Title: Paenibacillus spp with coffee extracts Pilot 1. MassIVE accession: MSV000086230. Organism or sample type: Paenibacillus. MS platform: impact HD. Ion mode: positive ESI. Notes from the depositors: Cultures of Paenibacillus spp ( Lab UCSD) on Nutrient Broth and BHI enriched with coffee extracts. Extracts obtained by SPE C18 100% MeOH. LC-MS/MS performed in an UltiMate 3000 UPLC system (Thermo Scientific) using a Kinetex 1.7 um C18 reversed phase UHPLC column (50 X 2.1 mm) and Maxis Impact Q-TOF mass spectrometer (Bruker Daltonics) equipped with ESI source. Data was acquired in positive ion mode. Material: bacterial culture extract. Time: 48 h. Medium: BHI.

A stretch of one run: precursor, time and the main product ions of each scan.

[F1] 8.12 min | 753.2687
753.2670 (999), 738.7590 (408), 738.5054 (358), 739.0060 (339), 750.0151 (303), 685.4379 (279), 739.2573 (263), 749.7639 (249), 750.2675 (216), 686.4413 (152), 739.5129 (126), 750.5167 (93), 519.2535 (85), 88.0764 (74), 749.5102 (65), 750.7646 (53), 687.4379 (40), 699.4796 (38), 254.9626 (36), 739.7635 (35), 709.3743 (31), 583.3937 (30)

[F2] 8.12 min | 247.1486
124.0554 (999), 148.0589 (232), 165.0858 (120), 107.0268 (93), 83.0233 (56), 125.0564 (55), 149.0655 (51)

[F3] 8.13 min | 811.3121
811.3121 (999), 796.8033 (79), 797.3016 (69), 797.0500 (63), 808.5545 (62), 753.2681 (54), 796.5574 (54), 808.3076 (50), 797.5500 (45), 808.0494 (36), 670.4578 (29), 612.4108 (25), 808.8157 (25), 493.3242 (23), 438.2809 (23), 753.5264 (23), 767.7784 (21), 739.0013 (21), 797.8033 (21), 738.5089 (20), 554.3713 (20), 525.3453 (19)

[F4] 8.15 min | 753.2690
753.2689 (999), 738.7569 (466), 739.0063 (401), 738.5062 (315), 749.7637 (309), 685.4343 (258), 750.2648 (258), 750.0145 (231), 739.2567 (192), 686.4396 (168), 750.5176 (161), 739.5107 (137), 519.2583 (61), 88.0757 (59), 749.5162 (52), 750.7578 (43), 409.2580 (40), 186.9721 (34), 438.2841 (32), 739.7557 (32), 467.3016 (31), 254.9686 (29)

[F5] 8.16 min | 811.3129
811.3127 (999), 796.8018 (67), 797.0561 (59), 808.3021 (59), 797.3024 (53), 797.5538 (41), 753.5183 (38), 808.5504 (37), 796.5493 (36), 808.0541 (34), 808.8019 (31), 554.3664 (27), 670.9571 (26), 753.2631 (23), 753.7773 (23), 493.3200 (23), 767.7914 (22), 532.0177 (22), 739.0117 (21), 409.2560 (21), 670.4573 (21), 775.5385 (21)

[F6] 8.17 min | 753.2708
753.2696 (999), 738.7595 (374), 685.4378 (311), 739.0089 (307), 750.0154 (286), 750.2656 (277), 749.7651 (261), 686.4421 (238), 738.5072 (219), 739.2650 (203), 749.5117 (108), 750.5170 (104), 739.5128 (88), 750.7650 (65), 88.0756 (65), 519.2594 (49), 750.1096 (47), 687.4484 (38), 738.8987 (37), 254.9666 (31), 496.3310 (31), 670.4578 (30)

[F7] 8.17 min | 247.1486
124.0559 (999), 148.0589 (290), 107.0261 (141), 83.0232 (64), 166.9825 (52)

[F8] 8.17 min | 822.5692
822.5686 (999), 811.3151 (729), 685.4385 (513), 811.5614 (417), 811.0591 (358), 686.4443 (337), 811.8198 (300), 819.3190 (148), 738.7510 (143), 812.0651 (136), 819.5558 (123), 803.5511 (102), 820.7432 (95), 820.0493 (94), 775.5358 (90), 739.0076 (82), 493.3290 (81), 753.7728 (81), 641.4335 (81), 512.6677 (79), 493.6606 (77), 803.2216 (75)

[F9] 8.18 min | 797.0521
797.0494 (999), 794.5818 (852), 753.2698 (331), 753.5170 (311), 753.0180 (294), 753.7667 (250), 778.5298 (139), 739.2564 (124), 749.7612 (113), 739.0105 (111), 754.0248 (99), 793.5579 (91), 764.5204 (87), 473.9741 (84), 739.5077 (82), 750.0168 (75), 738.7591 (74), 764.0304 (72), 554.3660 (70), 760.7764 (68), 778.7881 (68), 764.2759 (67)

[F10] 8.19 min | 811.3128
811.3121 (999), 796.8015 (78), 797.0500 (68), 797.3016 (55), 797.5590 (51), 808.5505 (49), 753.5204 (34), 809.0493 (34), 796.5504 (33), 474.3099 (30), 768.0306 (27), 808.3008 (27), 808.0517 (25), 808.8018 (25), 435.2785 (24), 409.2612 (24), 493.3256 (23), 467.3026 (23), 438.2800 (21), 767.5249 (21), 797.8012 (21), 753.2644 (20)

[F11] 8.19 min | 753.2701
753.2683 (999), 738.7613 (389), 739.0099 (375), 685.4385 (358), 750.0172 (284), 738.5053 (275), 749.7701 (253), 739.2580 (236), 750.2667 (197), 686.4427 (178), 749.5172 (124), 739.5074 (119), 750.5157 (111), 739.7565 (77), 88.0759 (72), 612.4174 (45), 254.9656 (42), 750.1150 (42), 687.4493 (36), 172.9545 (35), 473.9720 (33), 751.1128 (31)

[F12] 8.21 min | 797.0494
797.0497 (999), 794.5743 (484), 753.5159 (395), 753.0193 (346), 753.2711 (281), 750.0081 (193), 739.0074 (181), 738.5106 (162), 738.7557 (160), 753.7668 (157), 754.0229 (127), 739.2529 (123), 764.5238 (116), 764.2675 (108), 778.7814 (107), 254.9654 (91), 793.5399 (87), 240.9500 (82), 775.5320 (71), 786.5377 (71), 767.7834 (70), 775.0383 (66)

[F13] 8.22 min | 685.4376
685.4372 (999)

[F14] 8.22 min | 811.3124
811.3120 (999), 797.0516 (77), 808.5560 (62), 808.3030 (59), 797.3025 (50), 796.8047 (49), 797.5494 (41), 808.8013 (38), 796.5490 (38), 809.0489 (33), 786.5465 (23), 493.6545 (22), 808.0557 (22), 738.7547 (22), 513.0062 (21), 473.9680 (21), 583.3940 (19), 753.2659 (19), 512.6733 (18), 739.2563 (18), 767.7777 (17), 641.4330 (17)

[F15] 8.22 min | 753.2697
685.4369 (999), 753.2685 (866), 686.4390 (446), 738.7578 (405), 739.0096 (375), 749.7675 (276), 750.0187 (267), 738.5084 (236), 739.2602 (196), 750.2654 (183), 88.0758 (176), 750.5187 (94), 749.5101 (93), 739.5090 (88), 687.4449 (69), 519.2618 (49), 750.7611 (36), 739.7645 (32), 688.4540 (29), 240.9468 (28), 496.3182 (28), 749.8925 (27)

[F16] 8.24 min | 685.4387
685.4383 (999)

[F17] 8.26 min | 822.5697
685.4379 (999), 686.4415 (375), 822.5699 (174), 811.3121 (102), 158.1276 (102), 687.4423 (92), 811.5671 (91), 811.0582 (83), 811.8106 (49), 819.3128 (37), 688.4465 (21), 819.8068 (20), 473.9738 (18), 786.5447 (18), 786.2855 (17), 802.8889 (16), 778.7798 (16), 803.2196 (15), 819.5502 (15), 554.3588 (14), 820.7548 (14), 254.9660 (14)

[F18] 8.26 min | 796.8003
796.8026 (999), 753.2645 (416), 753.0228 (248), 753.7731 (246), 753.5129 (236), 738.7545 (212), 794.5758 (160), 739.0204 (149), 738.5067 (149), 794.1403 (148), 793.5547 (112), 754.2712 (107), 779.2853 (106), 754.0213 (105), 554.3624 (103), 240.9439 (100), 739.5187 (96), 641.9371 (94), 794.2974 (94), 785.7360 (90), 749.7592 (89), 793.3354 (88)

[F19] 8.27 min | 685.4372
685.4367 (999)

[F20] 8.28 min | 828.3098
825.8224 (999), 826.0731 (994), 826.3239 (725), 811.3093 (704), 811.5629 (679), 825.5697 (544), 811.8132 (485), 811.0588 (408), 826.5738 (370), 812.0629 (247), 685.4359 (142), 812.3086 (126), 803.2253 (80), 825.3189 (58), 786.5430 (50), 812.5607 (50), 802.8936 (46), 686.4430 (45), 786.7836 (42), 738.7549 (39), 797.2941 (38), 739.0093 (35)

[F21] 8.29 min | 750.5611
685.4371 (999), 686.4398 (368), 88.0754 (104), 687.4444 (47), 738.7537 (33), 739.0068 (25), 738.5060 (24), 739.2605 (15), 89.0798 (13), 554.3715 (13), 747.7083 (12), 519.2563 (11), 670.9548 (11), 739.5071 (11), 438.2802 (11), 467.3058 (10), 747.1012 (10)

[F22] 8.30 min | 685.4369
685.4366 (999)

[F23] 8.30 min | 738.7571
738.7571 (999), 685.4365 (87), 724.4910 (63), 724.2443 (61), 409.2599 (46), 74.0571 (43), 612.4097 (41), 519.2589 (41), 525.3444 (38), 415.9305 (37), 117.0591 (32), 474.3106 (32), 525.8432 (31), 670.4526 (31), 473.9772 (30), 723.9969 (30), 554.3690 (30), 496.3304 (29), 724.9957 (26), 699.9943 (26), 172.9527 (24), 686.4405 (24)

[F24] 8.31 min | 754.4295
685.4368 (999), 686.4384 (345), 687.4451 (86), 738.7609 (65), 739.0060 (55), 738.5018 (45), 88.0751 (37), 739.2572 (35), 739.5052 (24), 752.7728 (17), 688.4448 (16), 739.7625 (11)

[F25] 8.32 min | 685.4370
685.4370 (999)

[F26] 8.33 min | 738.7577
738.7575 (999), 685.4360 (111), 724.4985 (70), 525.3467 (48), 723.9887 (46), 438.2772 (39), 467.3006 (38), 519.2579 (36), 612.4128 (33), 699.4849 (32), 415.9268 (30), 380.7384 (30), 724.2432 (29), 74.0574 (29), 175.1078 (29), 512.6657 (27), 612.9080 (26), 438.7838 (25), 735.5261 (24), 474.3176 (24), 724.7653 (24), 493.6532 (23)

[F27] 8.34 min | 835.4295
685.4368 (999), 686.4388 (397), 687.4416 (102), 811.5603 (35), 811.3127 (31), 833.8253 (25), 173.0531 (21), 833.5702 (21), 797.0427 (20), 822.5654 (19), 175.0092 (18), 811.8049 (18), 688.4504 (17), 811.0530 (16), 176.9893 (15), 796.7913 (12), 172.9559 (11), 822.3236 (11), 812.0604 (10)

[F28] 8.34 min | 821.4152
685.4368 (999), 686.4411 (427), 687.4459 (96), 158.1270 (76), 800.7969 (28), 801.0482 (19), 811.3072 (19), 688.4488 (14), 819.3124 (13), 818.3088 (13), 532.3517 (12), 156.9594 (11), 703.4493 (11), 738.7569 (11), 801.2983 (11), 818.5576 (10), 753.5182 (10)

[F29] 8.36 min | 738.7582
738.7571 (999), 685.4363 (90), 438.2877 (50), 724.2468 (44), 724.5037 (42), 607.3928 (32), 493.3259 (26), 735.4937 (24), 467.8039 (22), 519.2678 (22), 551.3248 (21), 736.4833 (20), 612.4102 (20), 641.9323 (20), 686.4443 (20), 724.7436 (20), 554.3548 (20), 496.3245 (20), 409.2602 (18), 670.9523 (18), 244.1439 (17), 699.4750 (16)

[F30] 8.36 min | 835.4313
685.4376 (999), 686.4400 (402), 687.4423 (102), 811.5629 (42), 811.3114 (35), 811.8110 (29), 833.8203 (26), 688.4470 (19), 811.0587 (16), 822.3104 (16), 833.5677 (13), 176.0405 (13), 173.0534 (11), 822.5630 (11), 703.4488 (10)

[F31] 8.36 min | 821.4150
685.4365 (999), 686.4398 (382), 687.4413 (95), 158.1267 (60), 811.3050 (20), 688.4410 (19), 801.0514 (17), 156.9580 (12), 493.3230 (12), 738.7652 (11), 818.5659 (10), 811.5615 (10), 786.5344 (10)

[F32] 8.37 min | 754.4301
685.4363 (999), 686.4391 (361), 687.4431 (97), 739.0065 (57), 738.7570 (47), 88.0751 (42), 738.5056 (31), 739.2622 (20), 688.4402 (14), 739.5101 (11)

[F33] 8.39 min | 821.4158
685.4376 (999), 686.4424 (417), 687.4456 (104), 158.1271 (48), 811.3108 (27), 688.4530 (19), 801.0465 (17), 703.4453 (15), 819.5642 (13), 818.5617 (13)

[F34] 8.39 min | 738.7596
738.7571 (999), 685.4378 (147), 612.4092 (61), 724.4949 (55), 724.2526 (53), 607.3862 (51), 74.0569 (48), 583.3846 (43), 519.2607 (40), 416.2675 (35), 496.3222 (33), 728.4874 (33), 551.3240 (32), 583.8776 (32), 467.2969 (31), 663.4553 (31), 640.4298 (29), 724.6889 (29), 584.7239 (28), 641.4430 (28), 438.2834 (28), 415.9343 (27)

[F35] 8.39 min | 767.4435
685.4380 (999), 686.4409 (417), 102.0935 (264), 687.4467 (110), 764.2764 (41), 753.2681 (41), 753.5252 (36), 753.0153 (30), 764.7749 (25), 103.0959 (24), 101.0372 (24), 764.5275 (23), 764.0288 (19), 753.7693 (14), 688.4532 (12), 765.0296 (12), 104.9588 (10)

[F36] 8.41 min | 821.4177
685.4384 (999), 686.4417 (403), 687.4450 (93), 158.1275 (50), 688.4485 (19), 811.0649 (12), 703.4437 (10)

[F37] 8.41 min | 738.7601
738.7586 (999), 685.4418 (129), 74.0569 (49), 496.3292 (41), 663.4564 (40), 686.4419 (33), 467.2946 (31), 525.3521 (31), 554.3690 (30), 641.4341 (30), 724.7435 (30), 438.7855 (30), 380.2411 (29), 724.2363 (26), 583.3957 (26), 389.2539 (24), 583.8906 (23), 664.4588 (23), 493.3209 (22), 563.4639 (22), 409.7636 (21), 416.2661 (21)

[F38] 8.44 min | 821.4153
685.4377 (999), 686.4410 (436), 687.4426 (113), 158.1274 (48), 811.3077 (18), 703.4539 (17), 688.4485 (16), 156.9633 (14), 801.0469 (13)

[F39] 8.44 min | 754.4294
685.4378 (999), 686.4399 (359), 687.4456 (81), 738.7564 (48), 88.0754 (31), 738.5068 (31), 739.0101 (24), 703.4468 (12), 739.2512 (12), 739.5029 (10), 688.4496 (10)

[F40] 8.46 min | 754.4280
685.4356 (999), 686.4387 (362), 687.4413 (89), 738.7534 (66), 739.0052 (44), 88.0748 (30), 738.5055 (22), 739.2542 (22), 688.4495 (16), 703.4455 (13), 739.5052 (11)

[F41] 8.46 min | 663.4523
495.2590 (999), 551.3262 (331), 439.1943 (323), 496.2611 (196), 607.3872 (136), 552.3217 (105), 440.1962 (93), 383.1305 (86), 608.3884 (75), 663.4537 (57), 553.3316 (49), 497.2634 (42), 661.3377 (36), 311.2772 (30), 609.3967 (29), 661.5457 (24), 327.0644 (23), 363.1624 (21), 661.4953 (20)

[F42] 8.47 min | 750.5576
685.4351 (999), 686.4388 (373), 687.4435 (70), 88.0754 (63), 738.7515 (16), 738.4999 (16), 739.0066 (15), 703.4417 (14), 739.2713 (11)

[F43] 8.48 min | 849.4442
685.4359 (999), 686.4371 (457), 811.3065 (108), 811.5585 (105), 687.4399 (103), 811.8131 (95), 811.0605 (87), 847.8303 (76), 812.0651 (57), 847.5817 (42), 104.9585 (40), 186.9716 (29), 812.3094 (28), 826.0622 (24), 688.4486 (18), 812.5651 (18), 826.3188 (17), 703.4321 (16), 830.3141 (16), 825.8175 (15), 845.3222 (14), 750.0239 (13)

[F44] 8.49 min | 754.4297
685.4365 (999), 686.4397 (376), 687.4446 (80), 738.7573 (48), 739.0095 (46), 738.5104 (33), 88.0758 (31), 739.2591 (24), 688.4461 (22), 703.4519 (12)

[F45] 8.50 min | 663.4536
495.2612 (999), 551.3237 (555), 439.1973 (458), 496.2632 (296), 608.3914 (225), 607.3895 (153), 552.3289 (114), 383.1283 (77), 440.2043 (77), 497.2710 (72), 663.4548 (72), 172.9520 (49), 323.1367 (42), 498.2683 (38), 186.9739 (34), 104.9586 (34)

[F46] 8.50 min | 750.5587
685.4363 (999), 686.4393 (352), 88.0752 (71), 687.4425 (63), 738.7540 (32), 739.0090 (23), 738.5067 (17), 739.2552 (16)

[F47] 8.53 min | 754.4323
685.4384 (999), 686.4425 (403), 738.7574 (135), 739.0089 (134), 738.5103 (110), 687.4474 (92), 739.2596 (78), 739.5113 (51), 88.0762 (51), 752.7651 (35), 583.3976 (16), 752.5153 (16), 703.4483 (15), 688.4526 (13), 739.7600 (13), 750.5184 (11), 554.3685 (10)

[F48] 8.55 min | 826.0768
826.0759 (999), 811.5624 (843), 811.3127 (804), 811.8158 (753), 822.5721 (612), 686.4417 (533), 822.3181 (478), 822.8201 (467), 811.0648 (426), 812.0654 (383), 823.0701 (339), 823.3243 (203), 823.5663 (159), 687.4465 (158), 812.3194 (111), 822.0731 (83), 685.4403 (74), 823.2380 (67), 803.2355 (60), 803.5566 (59), 786.5417 (56), 822.9040 (56)

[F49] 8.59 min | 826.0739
826.0719 (999), 811.3129 (748), 811.5635 (623), 811.8143 (528), 822.5695 (472), 822.8199 (441), 811.0620 (431), 812.0654 (313), 822.3198 (305), 686.4430 (253), 823.0685 (248), 823.3196 (184), 812.3176 (172), 823.5720 (109), 822.0692 (89), 687.4459 (74), 822.2375 (73), 822.9034 (69), 812.5636 (68), 803.2256 (61), 802.8878 (60), 823.2410 (51)

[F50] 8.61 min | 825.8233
825.8251 (999), 811.5637 (626), 811.3138 (588), 822.5710 (558), 811.8157 (424), 822.8162 (409), 822.3195 (341), 811.0616 (328), 812.0638 (236), 823.0688 (221), 686.4411 (193), 822.0645 (184), 812.3161 (117), 822.2373 (102), 823.5697 (102), 823.3187 (83), 687.4399 (79), 822.9031 (71), 803.2271 (52), 812.5599 (40), 824.1420 (36), 802.8834 (35)

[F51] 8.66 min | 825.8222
825.8211 (999), 811.5612 (828), 811.3086 (703), 811.8115 (595), 822.5693 (513), 822.3173 (433), 822.8181 (395), 811.0642 (376), 812.0607 (348), 823.0681 (312), 686.4406 (237), 823.3171 (232), 822.0661 (225), 822.8978 (122), 822.2333 (118), 823.5629 (114), 812.3093 (111), 687.4412 (68), 812.5657 (63), 823.2397 (56), 803.5563 (55), 786.2838 (53)

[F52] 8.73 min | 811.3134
811.3145 (999), 808.5538 (36), 797.0514 (33), 797.5511 (31), 796.8008 (27), 797.3111 (25), 808.2932 (24), 753.5188 (23), 493.3228 (22), 753.7734 (21), 738.7571 (21), 554.3738 (21), 473.9751 (21), 808.0513 (20), 767.7813 (20), 753.2678 (20), 641.4382 (18), 796.5517 (18), 753.0198 (18), 768.0389 (17), 416.2668 (17), 438.2827 (17)

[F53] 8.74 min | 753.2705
753.2712 (999), 685.4384 (461), 738.7584 (417), 739.0072 (292), 686.4440 (214), 738.5065 (205), 749.7678 (169), 750.0143 (163), 739.2639 (140), 739.5125 (125), 750.2597 (94), 750.5198 (88), 88.0754 (69), 687.4508 (66), 739.7629 (44), 583.3938 (43), 750.7618 (33), 612.4172 (31), 751.5051 (29), 519.2559 (28), 749.5164 (27), 380.2422 (26)

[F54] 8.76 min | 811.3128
811.3133 (999), 753.2687 (33), 797.2967 (30), 409.2589 (29), 753.5195 (29), 796.5514 (27), 532.3519 (25), 808.5575 (25), 493.3280 (24), 612.4206 (24), 808.8050 (24), 767.5255 (23), 797.0495 (23), 767.7853 (21), 796.8035 (21), 438.2808 (21), 554.3683 (20), 583.9015 (19), 753.0170 (19), 641.4406 (19), 415.9302 (19), 467.3026 (19)

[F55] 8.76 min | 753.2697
753.2681 (999), 685.4365 (441), 738.7573 (322), 739.0094 (317), 739.2618 (280), 738.5068 (238), 686.4385 (238), 750.0154 (162), 749.7690 (154), 750.2668 (144), 739.5079 (103), 88.0752 (80), 687.4445 (64), 750.5166 (58), 739.7636 (55), 749.5092 (42), 438.2820 (41), 641.4329 (39), 577.4828 (37), 525.3493 (35), 583.3889 (35), 172.9547 (34)

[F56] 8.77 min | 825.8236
825.8223 (999), 811.3122 (801), 811.5636 (760), 822.5684 (733), 811.8115 (494), 811.0601 (436), 822.3202 (405), 822.8187 (338), 812.0641 (270), 822.0684 (222), 823.0697 (203), 686.4419 (156), 823.3175 (142), 812.3121 (131), 822.8974 (99), 823.5645 (94), 823.2412 (68), 812.5596 (66), 822.2316 (62), 687.4462 (49), 753.2682 (49), 786.5391 (45)

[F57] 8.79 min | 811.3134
811.3143 (999), 768.0297 (47), 797.0526 (41), 473.9763 (35), 753.2666 (34), 474.3081 (32), 525.3469 (31), 438.2845 (24), 764.2823 (24), 496.3231 (22), 753.5179 (22), 767.7883 (22), 738.5133 (22), 808.5570 (22), 435.2820 (21), 797.3024 (21), 493.6597 (20), 767.5277 (20), 728.5036 (19), 409.2571 (19), 612.4164 (18), 796.5487 (18)

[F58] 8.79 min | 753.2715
753.2712 (999), 685.4401 (450), 739.0115 (336), 738.7585 (308), 738.5086 (225), 686.4424 (204), 739.2603 (185), 750.0194 (155), 749.7674 (150), 750.2715 (132), 88.0746 (94), 739.5157 (84), 750.5151 (70), 749.5099 (45), 409.2628 (44), 687.4510 (37), 438.2792 (36), 641.4324 (32), 519.2567 (30), 739.7537 (29), 435.2740 (28), 641.9348 (25)

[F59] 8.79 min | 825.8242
825.8230 (999), 811.3116 (625), 811.5648 (624), 822.5710 (521), 811.8111 (365), 822.8176 (344), 822.3201 (336), 811.0623 (321), 812.0631 (281), 823.0679 (232), 823.3232 (152), 822.0692 (146), 823.5713 (125), 686.4451 (125), 822.9034 (98), 822.2369 (94), 812.3165 (85), 753.2726 (53), 812.5620 (45), 786.2930 (44), 687.4460 (43), 786.0356 (43)

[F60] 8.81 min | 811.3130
811.3116 (999), 767.7784 (34), 797.0546 (31), 753.5203 (24), 796.5519 (24), 753.2625 (23), 753.7755 (23), 768.0306 (22), 699.4781 (21), 796.7982 (21), 797.3068 (21), 808.5458 (20), 808.0625 (20), 612.4086 (18), 753.0175 (18), 438.2850 (17), 435.2784 (17), 409.2558 (16), 739.0142 (16), 525.3469 (16), 467.3024 (16), 493.6548 (16)

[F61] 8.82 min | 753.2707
753.2679 (999), 685.4387 (370), 738.7581 (367), 739.0085 (302), 686.4416 (205), 749.7664 (187), 739.2612 (183), 738.5073 (176), 750.0189 (143), 750.2750 (129), 88.0756 (105), 739.5114 (83), 750.5146 (50), 409.2596 (42), 687.4437 (41), 740.0126 (39), 380.2365 (35), 435.2738 (35), 641.4418 (34), 454.9615 (31), 577.4827 (29), 750.1139 (29)

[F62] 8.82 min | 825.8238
825.8228 (999), 811.5630 (872), 811.3138 (821), 822.5687 (717), 811.8159 (526), 822.3163 (491), 822.8198 (457), 811.0620 (410), 812.0630 (380), 823.0682 (378), 822.0693 (216), 823.3226 (208), 823.5662 (157), 686.4412 (151), 822.9007 (137), 822.2387 (121), 812.3267 (99), 753.5195 (66), 738.7628 (51), 823.8186 (47), 641.4363 (47), 812.5598 (46)

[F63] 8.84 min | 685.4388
685.4385 (999)
